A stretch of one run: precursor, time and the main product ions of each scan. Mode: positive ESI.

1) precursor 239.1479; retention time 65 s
m/e          height
89.0583      60
93.0637      97
98.0686      109
105.0387     160
119.0908     217
123.0825     175
133.0889     234
133.0998     220
141.0867     63
147.1125     152
151.1113     103
152.0710     103
153.0945     104
155.1095     115
157.0458     85
161.1307     90
163.0754     445
164.0818     89
170.0798     138
177.1098     244
180.0963     102
185.0384     96
185.0768     136
203.0531     99
204.0509     100
205.0418     132
221.0722     88
222.1188     97
223.1395     205
223.1865     71
231.0485     93
239.1475     999

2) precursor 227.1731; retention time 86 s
m/e          height
97.0676      30
105.0330     87
114.0910     999
115.0798     34
115.0930     24
125.0954     44
138.0896     33
149.0602     139
149.0937     20
150.0989     26
151.0734     38
151.1131     23
162.0996     30
163.1083     23
165.0997     24
167.0707     38
170.0843     34
174.1303     22
175.0740     24
177.0544     36
181.0888     32
183.1121     94
191.0744     22
192.0837     44
192.1115     30
200.0299     42
201.0486     36
208.1595     30
209.0687     44
209.1214     51
209.1633     118
210.1143     29
210.1552     34
211.0941     102
211.1288     43
227.1750     143

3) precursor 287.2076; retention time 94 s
m/e          height
112.0400     53
112.0877     102
114.1011     137
128.0850     59
130.1017     44
139.1106     50
139.1341     43
144.0625     40
144.0986     55
158.0928     47
161.0968     72
165.1074     41
171.0724     40
179.1036     42
182.1282     46
182.1560     143
184.1713     101
195.0952     47
200.0937     57
201.0375     50
205.0404     46
207.0981     46
221.0854     44
226.0947     42
244.1302     50
247.0457     42
251.1630     56
252.1327     46
266.8933     48
268.1087     46
269.0924     56
269.1426     77
270.1756     52
272.1875     67
285.2799     43
287.2083     999

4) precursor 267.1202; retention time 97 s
m/e          height
94.0749      170
103.0375     169
123.0769     79
136.1082     90
141.0519     95
147.0665     144
161.0539     56
165.0841     87
178.0553     60
195.1367     54
203.0662     107
206.0753     94
207.0963     177
218.1967     118
221.0452     74
221.0995     303
221.1529     103
223.1169     111
224.0938     81
231.0919     117
231.1476     169
231.2097     84
245.0888     67
248.1389     111
248.1590     110
249.0867     48
249.1309     72
249.1581     101
249.1812     69
251.1460     83
251.2005     241
265.1428     80
265.1924     56
267.1209     999

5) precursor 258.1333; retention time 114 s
m/e          height
99.0442      37
111.0793     38
121.0624     31
125.0574     31
129.0536     31
133.1156     43
135.0124     34
136.0748     83
151.0762     46
154.0871     30
155.0829     38
165.0930     30
167.0701     47
177.1404     31
183.1391     62
201.0746     31
206.0863     31
207.1409     32
211.1321     42
213.0375     31
214.1441     35
219.0501     39
221.1920     29
222.0974     45
223.0015     38
223.0938     44
225.1449     56
231.0569     32
233.0341     42
240.1040     42
240.1499     49
241.1042     36
241.1526     42
249.0587     42
256.1227     43
258.1338     999

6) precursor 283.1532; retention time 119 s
m/e          height
98.0590      43
114.0897     25
125.0928     32
129.1029     28
131.0717     37
136.1182     27
159.0048     29
163.1069     33
167.0740     34
168.0676     28
168.9633     30
169.1908     28
176.1125     27
191.0889     27
191.1127     28
194.0575     38
201.1194     30
202.1076     59
207.1000     35
213.1263     29
217.0194     30
221.0998     45
223.0950     48
226.0831     29
236.1303     30
237.2224     26
247.2423     52
255.0449     33
255.0768     28
263.1276     26
265.0915     48
265.1711     32
266.1513     45
267.1030     40
267.1809     35
283.1538     999

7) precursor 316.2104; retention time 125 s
m/e          height
83.0486      43
85.0409      53
87.0439      59
103.0377     47
105.0330     302
107.0378     54
113.0726     48
116.0686     47
133.0826     45
137.0704     53
147.0636     47
149.0577     999
149.0951     64
150.0628     162
155.0650     45
159.0768     82
175.0923     47
176.0974     49
178.1173     43
195.0629     54
200.1020     184
210.1302     70
211.0119     49
216.1220     195
227.1048     47
229.0469     45
236.1890     47
245.0822     62
246.1344     42
272.1711     50
279.1322     53
296.1266     46
297.1495     189
299.1424     46
300.1840     103
316.2128     381

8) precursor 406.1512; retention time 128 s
m/e          height
104.0666     80
122.9243     65
123.0435     74
125.0632     80
135.0547     87
136.1186     80
137.0589     122
139.0379     143
151.0385     118
152.0734     151
157.1171     73
165.0550     65
169.1451     68
206.0831     71
206.1688     84
209.0780     183
212.0954     77
213.0717     147
235.1031     71
236.1646     90
243.0832     65
273.1069     65
292.0870     67
301.0651     86
303.0411     65
303.0880     999
304.0880     372
317.1052     82
333.0102     74
335.0376     67
337.1852     74
344.9960     69
347.1778     139
374.1758     85
403.6864     68
403.7518     102

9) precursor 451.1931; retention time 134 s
m/e          height
116.0780     35
123.0478     83
124.9996     200
133.0885     83
135.0866     36
139.0370     36
149.0681     35
163.1006     32
166.0533     38
169.0270     63
193.1215     34
207.0695     35
209.0761     47
219.0555     29
223.0921     55
233.0774     43
241.1395     87
242.1208     35
244.9581     31
251.0848     30
251.1244     164
252.1189     30
253.1024     72
265.1422     38
267.1589     37
275.0919     34
279.0886     39
291.0880     156
292.1007     29
301.1034     39
331.1418     31
337.1029     30
338.1063     45
449.0955     53
449.2925     52
451.1938     999

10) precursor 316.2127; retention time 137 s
m/e          height
102.0914     327
103.0938     50
123.1170     105
149.0605     205
166.0611     29
167.0707     86
170.0568     75
177.0537     26
178.0611     92
179.0329     48
182.0582     197
184.1679     41
185.0792     57
191.0722     29
192.0806     31
194.0580     332
195.0643     34
197.0805     342
198.0832     31
207.1006     27
209.0813     420
210.0856     40
219.0668     41
220.0758     55
221.0795     29
223.0990     29
227.0925     216
233.0448     25
235.0970     77
236.0687     26
251.0924     76
263.0920     134
264.1002     26
281.1025     370
299.1148     50
316.2124     999

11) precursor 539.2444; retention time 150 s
m/e          height
109.0274     35
124.9979     299
133.0864     50
151.0386     109
169.0271     108
175.0901     37
177.1100     52
181.0477     71
183.1008     36
241.1182     41
257.0736     44
265.1393     49
277.1058     101
279.1219     130
280.1217     47
281.0970     61
281.1364     450
282.1497     42
283.1143     379
283.1511     541
284.1183     54
286.1927     34
287.2211     36
295.0789     51
301.0998     50
311.1468     48
313.0916     169
315.0786     41
337.1018     38
341.0737     37
341.1472     59
345.1275     34
353.1531     37
355.1325     38
357.1299     49
539.2444     999

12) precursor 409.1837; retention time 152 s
m/e          height
109.0278     47
109.1079     16
124.0403     48
141.0557     19
149.0495     20
157.1230     19
178.0681     18
181.0834     17
193.1189     23
205.0892     17
211.0961     28
215.1638     22
223.0963     33
225.1133     27
241.1366     20
245.1340     16
250.0731     25
251.0974     24
260.1537     54
261.1622     24
268.0829     79
269.0963     18
276.1386     18
278.1614     641
279.1649     102
329.1031     18
333.0582     18
349.1791     40
355.1422     28
389.1670     20
391.1866     20
392.2119     18
393.2276     20
407.1880     290
407.2985     18
409.1825     999

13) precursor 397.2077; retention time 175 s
m/e          height
110.0931     67
119.0843     124
121.0689     66
122.0955     109
133.0858     101
141.0306     130
147.1181     119
161.1312     401
174.1163     71
178.1589     241
204.1387     141
213.0630     121
221.1647     78
222.1188     101
227.1231     68
239.1264     151
248.1394     72
255.2174     76
266.1484     508
267.1572     87
281.1227     97
290.1825     119
293.1165     93
296.1570     66
303.0805     72
322.1334     70
332.1548     165
337.1780     105
349.1859     175
361.1890     979
362.1814     131
378.1990     113
379.2012     999
380.1967     274
381.2349     82
395.1994     266

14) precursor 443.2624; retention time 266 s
m/e          height
93.0693      327
97.0643      510
99.0421      834
99.0794      322
107.0840     370
119.0862     365
123.0804     385
127.1118     461
133.0865     327
143.1073     895
147.1173     324
153.0901     518
163.1122     773
175.1114     307
175.1305     353
177.0867     292
177.1261     425
189.1118     295
189.1270     324
213.1117     312
245.1478     345
255.1155     371
391.2531     605
392.2488     338
408.2234     292
409.2627     619
410.2223     313
411.2755     429
425.2124     387
425.2619     416
425.3138     775
426.3154     350
427.1801     302
441.2153     796
441.3260     443
443.2590     999

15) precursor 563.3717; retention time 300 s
m/e          height
125.0937     12
133.0852     15
171.1019     23
177.0524     16
189.1099     21
199.0997     18
213.1098     13
227.1267     58
228.1302     13
245.1393     32
279.1585     12
318.1746     13
341.1931     18
355.2091     22
359.2068     23
371.1488     30
371.2413     32
373.2206     34
387.1997     27
387.2397     32
401.2137     32
411.2754     18
415.2308     19
447.2694     13
461.2820     17
503.3162     40
504.3183     13
505.3269     16
511.2939     21
527.3229     28
529.3052     70
530.3124     17
543.3862     14
547.3088     37
561.3271     410
563.3729     999

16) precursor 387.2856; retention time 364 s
m/e          height
99.0799      44
101.0965     38
101.1135     22
115.0749     38
117.0914     999
118.0926     79
118.1257     22
125.0959     36
134.0723     21
135.0997     77
146.1103     38
153.0709     29
159.1375     36
175.1341     929
176.1355     53
183.1037     24
190.0963     21
204.1581     56
233.1743     267
234.1770     23
243.1748     23
251.0483     63
254.1354     24
291.2219     90
293.2152     22
309.2308     67
322.3182     21
327.0829     298
328.0819     77
329.0923     23
349.2636     41
353.2751     31
367.3004     29
369.1637     44
369.3144     21
385.2931     362

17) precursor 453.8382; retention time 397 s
m/e          height
81.0306      68
99.0793      178
101.0969     30
115.0740     73
117.0907     999
118.0945     68
131.0716     37
135.1024     38
137.1065     30
157.1051     29
157.1256     87
166.1262     29
175.1324     605
176.1374     61
186.1233     105
204.1553     39
215.1607     45
233.1745     415
234.1814     41
251.1853     72
253.1627     31
291.2155     225
309.2314     47
331.2076     31
349.2577     81
389.2495     87
390.2594     36
407.3043     57
408.3067     58
425.3094     41
429.2789     35
445.3304     31
447.2843     38

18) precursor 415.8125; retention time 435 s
m/e          height
81.0299      87
99.0796      684
100.0851     64
101.0936     74
107.0700     59
115.0753     304
117.0902     917
118.0962     47
135.1042     43
157.1216     999
157.1561     30
158.1246     105
175.1326     829
176.1355     82
187.0240     33
193.1413     33
215.1652     314
233.1743     687
234.1759     37
251.1852     60
273.1639     41
273.2047     37
291.2174     324
308.2949     86
309.2204     37
317.3035     29
331.2534     32
339.2841     34
349.2560     121
367.2648     61
371.2415     58
372.2474     28
407.2973     55
413.3227     96
413.3842     41
414.2745     29

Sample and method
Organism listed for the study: Homo sapiens
MS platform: maXis
Preparation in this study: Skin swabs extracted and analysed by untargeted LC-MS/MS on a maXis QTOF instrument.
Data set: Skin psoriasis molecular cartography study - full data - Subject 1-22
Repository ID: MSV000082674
